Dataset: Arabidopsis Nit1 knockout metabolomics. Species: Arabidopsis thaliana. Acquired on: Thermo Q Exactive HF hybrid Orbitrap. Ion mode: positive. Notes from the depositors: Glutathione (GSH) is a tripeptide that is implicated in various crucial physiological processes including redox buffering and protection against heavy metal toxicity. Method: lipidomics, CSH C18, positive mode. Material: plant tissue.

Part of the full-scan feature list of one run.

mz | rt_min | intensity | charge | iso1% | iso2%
236.168 | 6.73 | 1.8e6 | 1 | 16 | -
300.145 | 6.73 | 1.4e6 | - | - | -
708.651 | 6.73 | 1.1e6 | - | - | -
137.123 | 6.73 | 1.0e6 | - | - | -
862.618 | 6.73 | 9.1e5 | 1 | 64 | -
692.599 | 6.73 | 9.0e5 | 1 | 47 | -
425.801 | 6.73 | 8.7e5 | 2 | 39 | -
492.442 | 6.73 | 8.0e5 | 1 | 34 | -
165.128 | 6.73 | 7.8e5 | - | - | -
850.596 | 6.73 | 7.3e5 | 1 | 48 | -
816.648 | 6.73 | 7.2e5 | 1 | 46 | -
137.127 | 6.73 | 7.1e5 | - | - | -
903.564 | 6.73 | 6.6e5 | 1 | 66 | -
700.604 | 6.73 | 6.5e5 | 1 | 50 | -
575.516 | 6.73 | 5.7e5 | - | - | -
553.461 | 6.73 | 5.7e5 | 1 | 20 | -
664.604 | 6.74 | 1.3e6 | 1 | 48 | 16
156.113 | 6.74 | 1.1e6 | - | - | -
886.693 | 6.74 | 9.6e5 | 1 | 60 | 23
907.596 | 6.76 | 3.2e6 | 1 | 60 | 21
869.559 | 6.76 | 4.7e6 | 1 | 67 | -
586.541 | 6.76 | 1.9e6 | 1 | 39 | -
551.504 | 6.77 | 1.4e6 | 1 | 38 | -
591.497 | 6.79 | 2.3e6 | 1 | 38 | -
880.627 | 6.79 | 7.4e5 | 1 | 70 | -
924.629 | 6.79 | 6.5e5 | - | - | -
617.603 | 6.79 | 6.3e5 | - | - | -
187.058 | 6.79 | 6.1e5 | - | - | -
983.260 | 6.79 | 5.6e5 | - | - | -
686.646 | 6.79 | 5.5e5 | 1 | 49 | -
553.441 | 6.82 | 5.6e6 | - | - | -
324.217 | 6.82 | 4.2e6 | 1 | 19 | -
791.632 | 6.82 | 2.1e6 | 1 | 50 | 16
786.676 | 6.82 | 2.0e6 | 1 | 65 | 18
751.639 | 6.82 | 2.0e6 | 1 | 69 | -
456.421 | 6.82 | 1.3e6 | 1 | 32 | -
436.343 | 6.82 | 1.2e6 | - | - | -
814.708 | 6.82 | 7.3e5 | 1 | 51 | -
800.656 | 6.82 | 6.7e5 | 1 | 57 | 10
214.106 | 6.82 | 6.0e5 | - | - | -
236.074 | 6.83 | 1.0e6 | - | - | -
554.445 | 6.84 | 2.4e6 | - | - | -
693.565 | 6.84 | 2.0e6 | 1 | 46 | -
189.552 | 6.84 | 1.3e6 | - | - | -
189.802 | 6.84 | 9.2e5 | 2 | 38 | -
189.558 | 6.84 | 8.5e5 | - | - | -
785.234 | 6.84 | 7.8e5 | 1 | 55 | -
190.052 | 6.84 | 7.6e5 | - | - | -
189.808 | 6.84 | 6.6e5 | - | - | -
776.693 | 6.84 | 6.1e5 | 1 | 65 | -
828.301 | 6.84 | 5.5e5 | 1 | 83 | 57
748.662 | 6.84 | 3.7e6 | 1 | 55 | 18
612.557 | 6.84 | 3.6e6 | 1 | 47 | 11
617.512 | 6.84 | 2.7e6 | 1 | 39 | 9
894.620 | 6.84 | 2.1e6 | 1 | 52 | 20
749.624 | 6.84 | 1.7e6 | 1 | 62 | -
753.617 | 6.84 | 1.6e6 | 1 | 48 | 23
688.610 | 6.84 | 1.0e6 | 1 | 36 | -
789.616 | 6.84 | 9.4e5 | - | - | -
916.603 | 6.84 | 8.0e5 | 1 | 55 | 15
552.433 | 6.84 | 6.7e5 | - | - | -
640.589 | 6.84 | 5.5e5 | 1 | 49 | -
785.665 | 6.85 | 1.4e6 | - | - | -
767.634 | 6.85 | 6.7e5 | 1 | 72 | -
191.107 | 6.87 | 2.3e6 | 1 | 15 | -
784.661 | 6.87 | 2.0e6 | - | - | -
842.665 | 6.87 | 1.6e6 | 1 | 64 | -
695.614 | 6.87 | 8.5e5 | - | - | -
761.701 | 6.87 | 8.4e5 | 1 | 42 | -
922.293 | 6.87 | 6.4e5 | - | - | -
923.293 | 6.87 | 6.1e5 | 1 | 87 | 53
131.163 | 6.88 | 1.5e6 | - | - | -
686.607 | 6.88 | 8.3e5 | 1 | 47 | -
737.622 | 6.89 | 3.6e6 | 1 | 48 | 19
714.656 | 6.89 | 2.3e6 | 1 | 52 | 14
664.625 | 6.89 | 1.9e6 | 1 | 40 | 9
638.609 | 6.89 | 1.8e6 | 1 | 42 | 10
760.699 | 6.89 | 1.7e6 | - | - | -
660.592 | 6.89 | 9.7e5 | 1 | 34 | -
635.614 | 6.90 | 6.1e5 | 1 | 45 | -
617.603 | 6.91 | 2.6e6 | 1 | 45 | 13
424.794 | 6.91 | 2.2e6 | 2 | 57 | -
848.582 | 6.92 | 1.7e6 | 1 | 57 | 24
675.606 | 6.92 | 1.0e6 | 1 | 47 | -
852.674 | 6.92 | 1.7e6 | 1 | 53 | 15
857.628 | 6.92 | 1.6e6 | 1 | 61 | 18
682.636 | 6.92 | 9.1e5 | - | - | -
829.697 | 6.92 | 5.8e5 | 1 | 42 | -
141.001 | 6.94 | 4.2e6 | - | - | -
214.080 | 6.94 | 1.6e6 | - | - | -
214.102 | 6.94 | 1.2e6 | - | - | -
828.694 | 6.95 | 1.0e6 | - | - | -
869.559 | 6.95 | 8.1e5 | 1 | 69 | -
887.570 | 6.95 | 1.2e6 | 1 | 61 | 25
850.676 | 6.95 | 1.2e6 | 1 | 63 | -
656.620 | 6.95 | 6.7e5 | 1 | 47 | -
901.549 | 6.96 | 2.1e6 | 1 | 62 | -
411.786 | 6.96 | 8.3e5 | 2 | 51 | -
805.611 | 6.96 | 6.0e5 | 1 | 82 | 24
302.145 | 6.97 | 9.9e5 | 1 | 8 | -
822.566 | 6.97 | 5.8e5 | 1 | 66 | -
666.606 | 6.98 | 1.1e6 | 1 | 44 | -
695.614 | 6.98 | 9.2e5 | 1 | 47 | -
659.503 | 6.98 | 6.2e5 | 1 | 47 | -
301.141 | 6.99 | 5.6e6 | - | - | -
413.267 | 6.99 | 1.3e6 | 1 | 29 | -
191.071 | 6.99 | 6.8e5 | - | - | -
721.613 | 6.99 | 5.5e5 | 1 | 45 | -
648.537 | 7.01 | 9.6e5 | 1 | 46 | 8
848.617 | 7.02 | 1.3e6 | 1 | 49 | -
826.634 | 7.03 | 4.5e6 | 1 | 51 | 16
821.680 | 7.03 | 3.3e6 | 1 | 62 | 19
844.756 | 7.03 | 1.3e6 | 1 | 59 | 16
906.702 | 7.03 | 7.8e5 | 1 | 50 | 22
822.600 | 7.05 | 2.7e6 | 1 | 53 | 18
844.581 | 7.05 | 7.6e5 | 1 | 66 | 21
882.644 | 7.05 | 7.4e5 | - | - | -
868.681 | 7.06 | 1.8e6 | 1 | 55 | 18
131.163 | 7.06 | 1.5e6 | - | - | -
880.686 | 7.07 | 1.9e6 | 1 | 53 | 17
403.771 | 7.07 | 6.8e5 | - | - | -
858.704 | 7.08 | 1.7e6 | 1 | 53 | 16
806.535 | 7.08 | 1.6e6 | 1 | 52 | -
214.102 | 7.08 | 9.9e5 | - | - | -
698.256 | 7.08 | 9.9e5 | 1 | 71 | 59
732.667 | 7.08 | 7.8e5 | 1 | 57 | -
233.112 | 7.08 | 5.8e5 | - | - | -
679.619 | 7.10 | 2.6e6 | 1 | 55 | 16
737.622 | 7.10 | 1.5e6 | 1 | 57 | -
206.090 | 7.10 | 1.1e6 | - | - | -
1056.278 | 7.10 | 8.2e5 | 1 | 97 | 94
826.672 | 7.10 | 7.4e5 | 1 | 54 | 21
760.698 | 7.10 | 5.6e5 | 1 | 67 | -
789.616 | 7.10 | 2.8e6 | 1 | 61 | 23
750.627 | 7.10 | 1.4e6 | 1 | 30 | -
812.693 | 7.10 | 9.5e5 | 1 | 52 | 9
803.597 | 7.12 | 3.7e6 | 1 | 51 | -
617.603 | 7.12 | 1.1e6 | 1 | 43 | 18
746.610 | 7.12 | 9.7e5 | - | - | -
767.635 | 7.12 | 6.7e5 | 1 | 67 | -
434.826 | 7.13 | 7.7e5 | 2 | 55 | -
214.102 | 7.13 | 1.1e6 | - | - | -
141.001 | 7.14 | 4.0e6 | - | - | -
203.180 | 7.14 | 8.8e5 | - | - | -
828.761 | 7.17 | 3.0e6 | 1 | 61 | 19
697.629 | 7.17 | 1.7e6 | 1 | 62 | -
827.740 | 7.17 | 7.9e5 | - | - | -
845.628 | 7.17 | 1.7e6 | 1 | 56 | 19
281.165 | 7.17 | 9.2e5 | - | - | -
217.195 | 7.17 | 7.4e5 | - | - | -
188.055 | 7.17 | 6.8e5 | - | - | -
350.255 | 7.17 | 6.6e5 | - | - | -
818.226 | 7.18 | 3.8e6 | - | - | -
819.227 | 7.18 | 3.5e6 | 1 | 78 | 37
426.304 | 7.18 | 7.1e5 | 2 | 38 | -
1057.278 | 7.20 | 1.3e6 | 1 | 104 | 62
1056.277 | 7.20 | 1.2e6 | - | - | -
840.673 | 7.20 | 2.8e6 | 1 | 62 | 16
810.677 | 7.20 | 2.4e6 | 1 | 67 | -
448.841 | 7.20 | 1.9e6 | 2 | 48 | -
764.636 | 7.20 | 1.2e6 | - | - | -
271.242 | 7.20 | 1.0e6 | - | - | -
214.102 | 7.21 | 1.1e6 | - | - | -
216.095 | 7.21 | 1.0e6 | - | - | -
666.640 | 7.22 | 1.7e6 | 1 | 44 | -
640.624 | 7.22 | 1.5e6 | 1 | 48 | -
896.675 | 7.22 | 1.4e6 | 1 | 79 | 19
597.467 | 7.22 | 6.9e5 | 1 | 53 | -
765.617 | 7.22 | 4.7e6 | 1 | 64 | 19
684.643 | 7.22 | 1.1e6 | - | - | -
529.404 | 7.22 | 8.3e5 | - | - | -
652.625 | 7.22 | 7.0e5 | - | - | -
461.342 | 7.22 | 5.9e5 | - | - | -
870.565 | 7.25 | 1.1e6 | - | - | -
218.147 | 7.26 | 4.7e6 | - | - | -
903.875 | 7.26 | 1.5e6 | - | - | -
856.550 | 7.26 | 1.4e6 | 1 | 51 | -
841.925 | 7.26 | 1.0e6 | - | - | -
708.651 | 7.26 | 9.6e5 | - | - | -
904.940 | 7.26 | 8.2e5 | - | - | -
872.108 | 7.26 | 6.0e5 | - | - | -
812.559 | 7.26 | 1.2e6 | - | - | -
848.614 | 7.27 | 5.5e5 | - | - | -
864.557 | 7.28 | 1.2e6 | - | - | -
865.548 | 7.28 | 8.1e5 | - | - | -
850.598 | 7.29 | 2.7e6 | 1 | 42 | -
828.691 | 7.29 | 1.8e6 | 1 | 44 | -
784.549 | 7.29 | 1.6e6 | - | - | -
593.277 | 7.29 | 1.1e6 | - | - | -
407.368 | 7.29 | 1.0e6 | - | - | -
549.489 | 7.29 | 1.0e6 | - | - | -
998.745 | 7.29 | 8.6e5 | 1 | 59 | -
909.528 | 7.29 | 8.5e5 | 1 | 33 | -
864.519 | 7.29 | 7.8e5 | - | - | -
381.316 | 7.29 | 6.8e5 | - | - | -
425.802 | 7.30 | 2.3e6 | 2 | 46 | -
304.211 | 7.30 | 1.1e6 | - | - | -
978.753 | 7.30 | 7.9e5 | 1 | 72 | -
868.647 | 7.30 | 1.1e6 | - | - | -
436.342 | 7.30 | 7.3e5 | - | - | -
